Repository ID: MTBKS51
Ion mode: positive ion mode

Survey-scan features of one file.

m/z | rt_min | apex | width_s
146.166 | 0.70 | 1.9e2 | 5
110.004 | 0.71 | 7.4e2 | 3
223.989 | 0.71 | 3.2e2 | 4
111.011 | 0.71 | 2.9e2 | 4
112.008 | 0.71 | 2.5e2 | 4
200.973 | 0.72 | 2.5e2 | 4
182.963 | 0.72 | 2.1e2 | 4
128.020 | 0.72 | 1.8e2 | 4
198.941 | 0.72 | 1.7e2 | 3
114.102 | 0.74 | 3.5e2 | 3
131.129 | 0.74 | 3.5e2 | 6
542.718 | 0.78 | 1.3e3 | 3
802.553 | 0.78 | 4.7e2 | 2
970.466 | 0.78 | 3.1e2 | 2
1054.427 | 0.78 | 2.8e2 | 2
626.678 | 0.78 | 2.7e2 | 2
710.635 | 0.78 | 2.7e2 | 3
1222.343 | 0.78 | 1.9e2 | 2
546.717 | 0.78 | 1.9e2 | 3
290.843 | 0.79 | 2.9e3 | 3
206.880 | 0.79 | 1.8e3 | 2
122.923 | 0.79 | 1.1e3 | 4
292.845 | 0.79 | 1.0e3 | 3
458.761 | 0.79 | 9.5e2 | 4
632.637 | 0.79 | 8.3e2 | 2
716.594 | 0.79 | 8.2e2 | 2
208.886 | 0.79 | 6.4e2 | 3
718.591 | 0.79 | 6.4e2 | 3
800.553 | 0.79 | 5.4e2 | 2
464.719 | 0.79 | 5.0e2 | 3
886.510 | 0.79 | 4.0e2 | 2
806.516 | 0.79 | 3.7e2 | 2
794.591 | 0.79 | 2.7e2 | 3
466.718 | 0.79 | 2.6e2 | 2
974.441 | 0.79 | 2.4e2 | 2
720.591 | 0.79 | 2.3e2 | 2
374.804 | 0.79 | 1.7e2 | 2
124.925 | 0.79 | 2.4e2 | 3
418.947 | 0.80 | 3.6e2 | 3
334.989 | 0.80 | 2.9e2 | 3
251.028 | 0.81 | 1.8e3 | 3
208.973 | 0.81 | 9.4e2 | 2
112.897 | 0.81 | 4.2e2 | 2
196.050 | 0.81 | 1.9e2 | 3
222.986 | 0.82 | 1.3e3 | 2
213.074 | 0.82 | 1.2e3 | 2
185.033 | 0.83 | 1.2e3 | 2
176.125 | 0.83 | 3.3e2 | 2
296.066 | 0.83 | 3.3e2 | 2
130.044 | 0.84 | 6.8e2 | 3
147.075 | 0.84 | 6.4e2 | 3
174.896 | 0.84 | 2.4e2 | 4
104.100 | 0.85 | 6.7e2 | 4
258.109 | 0.85 | 2.0e2 | 3
148.060 | 0.86 | 4.4e2 | 3
176.107 | 0.86 | 1.9e2 | 3
219.026 | 0.87 | 2.8e2 | 4
159.077 | 0.87 | 2.3e2 | 3
455.106 | 0.89 | 8.3e2 | 3
263.014 | 0.91 | 4.9e2 | 8
458.176 | 0.92 | 1.4e3 | 2
116.385 | 0.92 | 5.1e2 | 2
531.060 | 0.92 | 3.8e2 | 2
117.073 | 0.92 | 3.7e2 | 2
383.073 | 0.92 | 3.5e2 | 5
620.224 | 0.92 | 2.7e2 | 2
490.167 | 0.92 | 2.6e2 | 3
280.081 | 0.93 | 1.7e3 | 3
116.060 | 0.93 | 9.9e2 | 2
136.044 | 0.93 | 7.1e2 | 3
265.073 | 0.93 | 3.6e2 | 2
281.088 | 0.93 | 2.7e2 | 2
325.110 | 0.93 | 2.6e2 | 2
103.022 | 0.93 | 2.5e2 | 2
695.072 | 0.93 | 2.4e2 | 3
282.084 | 0.93 | 1.8e2 | 2
127.041 | 0.93 | 1.8e2 | 3
783.193 | 0.93 | 1.7e2 | 3
344.079 | 0.94 | 8.3e2 | 2
182.031 | 0.94 | 6.6e2 | 2
244.091 | 0.94 | 5.9e2 | 3
543.118 | 0.94 | 4.8e2 | 4
318.039 | 0.94 | 4.8e2 | 3
461.989 | 0.94 | 2.8e2 | 3
774.068 | 0.94 | 2.7e2 | 3
378.046 | 0.94 | 1.8e2 | 3
336.047 | 0.94 | 1.7e2 | 4
664.099 | 0.95 | 2.7e2 | 3
453.956 | 0.96 | 3.1e2 | 5
308.084 | 1.17 | 1.2e3 | 16
344.081 | 1.28 | 3.6e2 | 3
182.030 | 1.29 | 4.9e2 | 2
382.034 | 1.29 | 2.5e2 | 3
477.950 | 1.29 | 2.1e2 | 3
396.990 | 1.29 | 1.9e2 | 2
118.033 | 1.29 | 1.6e2 | 2
118.086 | 1.30 | 2.5e2 | 3
615.159 | 1.45 | 1.6e2 | 6
308.071 | 1.46 | 2.1e3 | 5
309.093 | 1.46 | 6.8e2 | 8
179.049 | 1.46 | 4.4e2 | 7
310.086 | 1.46 | 3.7e2 | 8
482.095 | 1.49 | 1.6e2 | 8
211.965 | 1.65 | 2.0e2 | 7
130.050 | 1.67 | 1.9e2 | 9
326.966 | 1.67 | 1.8e2 | 7
332.128 | 1.83 | 8.3e2 | 3
484.107 | 1.87 | 2.0e2 | 4
307.074 | 1.88 | 5.7e2 | 4
182.081 | 1.88 | 2.7e2 | 4
165.055 | 1.88 | 1.8e2 | 4
613.146 | 1.89 | 2.6e2 | 4
132.101 | 1.97 | 3.9e2 | 3
121.065 | 2.00 | 2.3e2 | 3
164.074 | 2.03 | 2.9e2 | 3
132.101 | 2.05 | 3.5e2 | 3
180.088 | 2.17 | 1.9e2 | 3
124.039 | 2.18 | 3.4e2 | 3
538.113 | 2.30 | 1.1e3 | 3
158.963 | 2.31 | 1.7e2 | 9
180.066 | 2.39 | 1.8e2 | 3
227.075 | 2.39 | 1.6e2 | 3
209.043 | 2.40 | 2.2e2 | 4
210.073 | 2.42 | 6.1e2 | 4
310.073 | 2.53 | 3.1e2 | 4
461.955 | 2.53 | 2.2e2 | 2
380.993 | 2.53 | 1.9e2 | 3
328.085 | 2.54 | 1.7e2 | 3
120.080 | 2.55 | 5.0e2 | 3
166.082 | 2.56 | 6.6e2 | 3
384.108 | 2.63 | 2.1e2 | 3
220.118 | 2.70 | 2.3e2 | 3
125.023 | 2.73 | 2.8e2 | 3
392.141 | 3.11 | 2.5e2 | 3
191.033 | 3.21 | 2.9e2 | 3
188.068 | 3.22 | 5.4e2 | 3
205.096 | 3.22 | 3.1e2 | 3
158.962 | 3.25 | 1.9e2 | 88
502.977 | 3.31 | 3.1e2 | 5
422.017 | 3.31 | 2.6e2 | 5
817.148 | 3.32 | 6.5e2 | 3
207.053 | 3.33 | 1.5e3 | 3
369.104 | 3.33 | 1.4e3 | 3
862.195 | 3.33 | 8.8e2 | 3
498.158 | 3.33 | 5.2e2 | 3
130.064 | 3.33 | 5.1e2 | 4
208.064 | 3.33 | 3.4e2 | 3
737.192 | 3.33 | 1.6e2 | 2
252.104 | 3.34 | 1.3e3 | 3
415.160 | 3.34 | 4.1e2 | 3
416.154 | 3.34 | 2.5e2 | 3
253.112 | 3.34 | 2.3e2 | 2
254.106 | 3.34 | 2.0e2 | 2
494.108 | 3.34 | 1.8e2 | 3
202.124 | 3.35 | 4.9e2 | 3
249.084 | 3.48 | 3.4e2 | 3
369.112 | 3.67 | 1.7e2 | 3
741.202 | 3.73 | 1.4e3 | 3
595.151 | 3.73 | 3.2e2 | 3
440.138 | 3.73 | 1.6e2 | 5
826.134 | 3.81 | 1.6e2 | 2
225.072 | 3.82 | 1.2e3 | 3
208.071 | 3.82 | 3.5e2 | 3
635.139 | 3.82 | 3.4e2 | 3
440.032 | 3.82 | 3.2e2 | 4
665.097 | 3.82 | 3.2e2 | 3
386.114 | 3.82 | 2.9e2 | 3
441.037 | 3.82 | 2.9e2 | 3
404.147 | 3.82 | 2.8e2 | 3
795.210 | 3.82 | 2.5e2 | 2
827.141 | 3.82 | 2.5e2 | 2
607.125 | 3.82 | 2.4e2 | 3
224.068 | 3.82 | 1.9e2 | 3
425.078 | 3.82 | 1.7e2 | 3
411.081 | 3.83 | 1.8e2 | 4
226.081 | 3.83 | 1.7e2 | 3
399.114 | 3.86 | 7.0e2 | 3
237.067 | 3.86 | 5.6e2 | 4
160.076 | 3.86 | 3.2e2 | 3
193.125 | 3.90 | 2.7e2 | 3
611.146 | 3.97 | 4.6e2 | 3
207.064 | 3.97 | 4.6e2 | 3
225.076 | 3.97 | 2.3e2 | 3
207.137 | 4.01 | 3.0e2 | 3
1343.310 | 4.15 | 1.2e3 | 3
595.149 | 4.24 | 2.4e3 | 3
433.105 | 4.24 | 3.4e2 | 3
162.056 | 4.26 | 1.7e2 | 4
449.102 | 4.29 | 1.6e2 | 3
399.116 | 4.44 | 3.4e2 | 3
237.068 | 4.44 | 3.4e2 | 3
160.076 | 4.45 | 3.1e2 | 4
207.137 | 4.55 | 2.8e2 | 3
225.148 | 4.55 | 1.7e2 | 3
440.104 | 4.55 | 1.6e2 | 3
579.155 | 4.59 | 2.5e3 | 3
433.102 | 4.59 | 1.3e3 | 3
441.128 | 4.79 | 2.7e2 | 3
436.173 | 4.79 | 2.3e2 | 3
207.048 | 4.87 | 1.8e3 | 2
